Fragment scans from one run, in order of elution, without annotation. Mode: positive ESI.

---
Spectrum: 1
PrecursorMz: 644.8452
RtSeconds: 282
mz_array: [584.320, 583.322, 472.298, 344.177, 342.175, 305.141, 245.115, 228.104, 227.097, 213.152]
intensity_array: [27, 75, 25, 100, 40, 20, 22, 23, 38, 22]

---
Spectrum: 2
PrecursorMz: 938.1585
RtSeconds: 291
mz_array: [927.511, 926.484, 707.083, 653.372, 583.319, 472.235, 345.179, 344.180, 298.171, 245.115]
intensity_array: [20, 31, 15, 26, 23, 21, 35, 100, 18, 25]

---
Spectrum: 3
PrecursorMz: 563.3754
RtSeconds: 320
mz_array: [563.376, 472.211, 469.252, 416.861, 394.031, 383.114, 329.986, 205.040, 136.927, 102.058]
intensity_array: [100, 12, 10, 11, 11, 10, 15, 10, 10, 13]

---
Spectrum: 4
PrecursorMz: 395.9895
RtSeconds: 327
mz_array: [283.116, 265.004, 234.191, 233.254, 233.232, 233.189, 200.049, 187.981, 130.952, 120.996]
intensity_array: [9, 9, 29, 10, 13, 100, 8, 9, 9, 10]

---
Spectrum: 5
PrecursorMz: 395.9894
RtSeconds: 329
mz_array: [337.006, 306.005, 234.197, 233.188, 218.155, 217.159, 199.010, 176.941, 120.079, 109.102]
intensity_array: [8, 10, 15, 100, 8, 12, 8, 8, 10, 9]

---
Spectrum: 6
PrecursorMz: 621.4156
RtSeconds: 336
mz_array: [621.419, 563.509, 441.983, 391.186, 316.084, 300.958, 276.157, 260.226, 242.045, 178.031]
intensity_array: [100, 11, 12, 10, 10, 11, 10, 11, 10, 11]

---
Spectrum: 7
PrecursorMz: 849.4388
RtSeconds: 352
mz_array: [707.592, 613.110, 454.194, 453.187, 440.876, 422.387, 420.235, 419.239, 285.058, 169.015]
intensity_array: [9, 9, 25, 100, 8, 9, 13, 34, 8, 8]

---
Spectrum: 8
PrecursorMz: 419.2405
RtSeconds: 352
mz_array: [419.238, 320.999, 307.022, 305.184, 303.987, 298.986, 290.132, 290.011, 289.009, 169.973]
intensity_array: [100, 22, 17, 11, 11, 11, 12, 23, 37, 12]

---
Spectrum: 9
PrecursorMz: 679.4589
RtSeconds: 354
mz_array: [679.457, 617.152, 474.940, 433.229, 419.235, 395.195, 351.103, 319.116, 296.132, 117.090]
intensity_array: [100, 8, 8, 9, 10, 8, 8, 8, 8, 8]

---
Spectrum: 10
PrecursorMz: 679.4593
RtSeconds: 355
mz_array: [679.458, 437.189, 433.125, 419.238, 348.196, 315.102, 298.006, 263.901, 229.070, 207.111]
intensity_array: [100, 24, 9, 9, 9, 9, 8, 9, 8, 9]

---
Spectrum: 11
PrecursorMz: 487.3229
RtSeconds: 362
mz_array: [487.323, 334.014, 321.921, 312.190, 308.374, 266.121, 257.042, 172.959, 168.009, 130.087]
intensity_array: [100, 13, 15, 12, 11, 11, 12, 12, 11, 12]

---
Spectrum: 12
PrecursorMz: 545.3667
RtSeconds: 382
mz_array: [545.366, 360.255, 342.882, 327.078, 312.149, 282.069, 281.142, 254.099, 213.120, 115.089]
intensity_array: [100, 12, 12, 11, 11, 12, 11, 11, 11, 11]

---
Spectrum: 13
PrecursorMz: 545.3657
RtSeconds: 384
mz_array: [545.364, 503.327, 393.964, 323.943, 316.961, 285.996, 284.938, 228.962, 151.115, 80.947]
intensity_array: [100, 25, 13, 13, 11, 11, 15, 12, 11, 12]

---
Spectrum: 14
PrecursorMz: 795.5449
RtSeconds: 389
mz_array: [795.543, 718.235, 493.214, 481.108, 473.318, 386.987, 323.174, 297.191, 171.076, 123.118]
intensity_array: [100, 8, 9, 7, 7, 9, 8, 7, 8, 10]

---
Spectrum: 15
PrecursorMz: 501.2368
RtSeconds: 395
mz_array: [410.196, 409.190, 354.165, 353.164, 337.167, 336.153, 335.151, 318.148, 317.141, 222.095]
intensity_array: [32, 50, 32, 85, 15, 18, 100, 26, 52, 15]

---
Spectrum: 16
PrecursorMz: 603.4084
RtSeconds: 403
mz_array: [603.409, 533.260, 399.153, 373.148, 351.162, 309.100, 302.084, 277.086, 263.044, 225.053]
intensity_array: [100, 22, 10, 10, 12, 10, 11, 10, 15, 11]

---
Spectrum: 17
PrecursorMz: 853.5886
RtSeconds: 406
mz_array: [853.586, 599.342, 548.585, 521.262, 515.108, 457.255, 449.189, 437.216, 431.267, 184.130]
intensity_array: [100, 11, 12, 18, 14, 13, 11, 11, 13, 11]

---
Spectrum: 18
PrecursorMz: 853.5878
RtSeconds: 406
mz_array: [853.586, 693.110, 691.243, 659.897, 643.147, 387.199, 386.804, 357.156, 246.932, 164.057]
intensity_array: [100, 11, 11, 10, 9, 11, 10, 9, 9, 12]

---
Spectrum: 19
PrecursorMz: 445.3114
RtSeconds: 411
mz_array: [445.312, 335.147, 307.075, 291.121, 289.174, 266.143, 263.197, 233.101, 168.006, 167.133]
intensity_array: [100, 16, 12, 13, 13, 12, 13, 12, 14, 15]

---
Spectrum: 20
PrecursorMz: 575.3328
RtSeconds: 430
mz_array: [406.254, 365.142, 317.174, 303.118, 302.156, 301.171, 300.165, 299.159, 288.995, 115.967]
intensity_array: [12, 12, 24, 12, 11, 16, 39, 100, 11, 12]

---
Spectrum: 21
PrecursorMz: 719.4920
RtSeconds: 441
mz_array: [719.490, 577.515, 529.135, 526.241, 525.228, 377.222, 337.230, 215.156, 177.024, 164.916]
intensity_array: [100, 54, 10, 11, 17, 11, 10, 10, 10, 13]

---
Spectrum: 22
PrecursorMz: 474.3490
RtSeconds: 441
mz_array: [322.903, 309.122, 273.090, 270.174, 259.128, 244.759, 175.036, 135.042, 131.980, 79.064]
intensity_array: [92, 100, 100, 91, 95, 95, 90, 86, 86, 92]

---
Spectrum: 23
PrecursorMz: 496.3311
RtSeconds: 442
mz_array: [496.327, 494.314, 493.347, 389.254, 380.245, 323.169, 322.167, 304.189, 276.153, 186.125]
intensity_array: [100, 22, 14, 23, 13, 18, 47, 14, 17, 13]

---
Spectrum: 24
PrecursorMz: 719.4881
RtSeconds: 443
mz_array: [719.493, 578.523, 577.523, 525.228, 392.100, 318.028, 240.246, 171.136, 153.127, 133.079]
intensity_array: [100, 22, 40, 25, 17, 15, 17, 29, 18, 15]

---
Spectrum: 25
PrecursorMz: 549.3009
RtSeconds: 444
mz_array: [488.304, 487.312, 380.176, 379.171, 298.162, 238.115, 210.170, 189.020, 109.069, 104.994]
intensity_array: [13, 15, 29, 100, 14, 14, 13, 13, 14, 13]

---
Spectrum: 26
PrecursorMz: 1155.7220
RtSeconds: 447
mz_array: [360.283, 359.278, 342.272, 341.266, 294.121, 293.123, 275.116, 189.146, 171.136, 153.127]
intensity_array: [30, 100, 8, 12, 10, 25, 10, 36, 47, 13]

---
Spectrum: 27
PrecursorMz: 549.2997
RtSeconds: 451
mz_array: [547.368, 492.289, 381.176, 380.171, 379.243, 379.169, 298.165, 234.113, 233.112, 104.991]
intensity_array: [8, 12, 13, 13, 6, 100, 8, 11, 8, 16]

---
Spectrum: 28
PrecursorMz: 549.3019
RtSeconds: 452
mz_array: [549.295, 546.305, 492.283, 380.171, 379.170, 279.212, 233.111, 213.111, 118.084, 85.031]
intensity_array: [22, 15, 18, 60, 100, 15, 33, 16, 19, 15]

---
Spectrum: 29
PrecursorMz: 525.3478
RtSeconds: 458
mz_array: [525.349, 513.218, 509.410, 389.246, 381.259, 331.210, 187.052, 175.129, 140.066, 117.096]
intensity_array: [100, 11, 15, 13, 15, 11, 16, 10, 17, 14]

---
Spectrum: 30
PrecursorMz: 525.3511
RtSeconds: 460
mz_array: [525.353, 465.321, 445.296, 429.279, 418.743, 389.247, 327.201, 206.126, 186.124, 117.091]
intensity_array: [100, 12, 12, 12, 11, 14, 21, 11, 25, 15]

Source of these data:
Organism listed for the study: Homo sapiens
MS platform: maXis
Preparation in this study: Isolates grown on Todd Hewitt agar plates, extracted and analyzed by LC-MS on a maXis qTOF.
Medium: Todd Hewitt agar
Material: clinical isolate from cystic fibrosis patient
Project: CF Strains Todd Hewitt Agar
MassIVE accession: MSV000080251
